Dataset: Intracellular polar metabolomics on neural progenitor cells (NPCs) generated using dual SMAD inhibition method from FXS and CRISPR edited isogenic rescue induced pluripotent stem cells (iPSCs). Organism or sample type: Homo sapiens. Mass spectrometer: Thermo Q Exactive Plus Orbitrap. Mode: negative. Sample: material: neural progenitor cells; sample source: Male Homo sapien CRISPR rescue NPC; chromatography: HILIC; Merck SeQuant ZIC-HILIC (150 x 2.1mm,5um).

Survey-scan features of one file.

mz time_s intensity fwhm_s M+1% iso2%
328.169 442 1.6e5 7 20 31
378.098 442 9.6e4 6 17 -
136.890 443 2.4e5 16 - -
190.035 443 1.5e5 10 - -
305.045 443 1.0e5 10 9 -
230.904 443 9.7e4 9 - -
182.824 443 9.5e4 7 - -
417.180 443 7.3e4 10 - -
175.024 443 6.5e4 9 - -
253.884 443 6.2e4 7 - -
262.996 443 2.2e5 7 - -
464.861 443 6.8e4 13 - -
211.931 444 5.6e5 14 - -
166.834 444 4.8e5 24 - -
134.864 444 4.6e5 37 - -
260.998 444 2.2e5 7 - -
191.057 444 1.8e5 14 - -
171.831 444 1.5e5 13 - -
150.041 444 1.1e5 89 - -
239.003 444 1.1e5 7 - -
218.104 444 8.6e4 11 - -
126.018 444 8.4e4 29 - -
135.894 444 7.4e4 13 - -
316.981 444 6.1e4 6 - -
165.836 446 5.3e5 27 - -
336.899 446 5.1e5 23 - -
187.062 446 4.2e5 32 - -
138.874 446 3.5e5 11 - -
152.045 446 3.4e5 13 - -
212.928 446 3.1e5 19 - -
136.876 446 2.8e5 14 - -
166.061 446 2.4e5 14 - -
168.831 446 2.2e5 17 - -
228.089 446 1.9e5 26 - -
243.100 446 1.7e5 3 - -
242.104 446 1.6e5 13 - -
232.084 446 1.3e5 3 - -
335.902 446 1.3e5 11 - -
176.046 446 1.2e5 29 - -
169.051 446 1.2e5 14 - -
177.041 446 1.2e5 13 - -
89.013 446 1.2e5 6 - -
188.093 446 1.2e5 19 - -
150.886 446 1.2e5 14 - -
218.068 446 1.1e5 11 - -
251.106 446 9.6e4 14 - -
178.072 446 8.6e4 20 - -
253.120 446 8.0e4 4 - -
174.040 446 7.8e4 9 - -
225.054 446 7.7e4 3 - -
161.841 446 7.6e4 6 - -
282.111 446 7.4e4 4 - -
270.111 446 7.0e4 4 - -
152.871 446 7.0e4 7 - -
228.064 446 6.9e4 9 - -
231.100 446 6.8e4 7 - -
232.936 446 6.1e4 3 - -
362.027 447 1.8e5 11 - -
210.938 447 1.7e5 17 - -
295.026 447 9.3e4 11 - -
333.915 447 9.0e4 22 - -
295.097 447 1.1e5 11 - -
371.008 447 9.8e4 10 - -
510.876 448 1.5e5 17 - -
156.042 448 1.3e5 19 - -
371.136 448 1.2e5 11 30 -
418.112 448 1.1e5 13 - -
249.024 448 8.1e4 11 - -
128.899 448 7.4e4 6 - -
267.035 449 2.0e5 11 - -
268.801 449 1.2e5 14 - -
223.027 449 6.8e4 13 - -
207.068 450 2.4e5 16 - -
441.000 450 1.3e5 13 - -
187.072 450 1.3e5 26 - -
312.095 450 8.5e4 4 - -
192.889 450 6.7e4 6 - -
286.048 451 1.8e5 3 - -
221.049 451 1.3e5 9 - -
185.082 451 8.7e4 9 - -
133.886 453 2.3e5 20 - -
306.077 453 1.6e5 19 - -
196.975 453 9.9e4 9 - -
135.055 453 7.6e4 6 - -
109.028 453 6.9e4 13 - -
511.876 453 6.7e4 16 - -
588.854 453 6.2e4 11 - -
248.054 453 2.8e5 18 - -
320.092 453 8.5e4 11 - -
112.922 454 9.6e4 17 - -
110.898 454 7.7e4 6 - -
148.863 456 2.9e5 19 - -
259.921 456 2.7e5 20 - -
442.867 456 2.0e5 15 - -
199.019 456 2.0e5 16 - -
484.880 456 1.9e5 16 29 20
217.082 456 1.3e5 14 - -
388.892 456 1.2e5 16 32 48
550.769 456 1.0e5 11 - -
108.901 456 9.4e4 19 - -
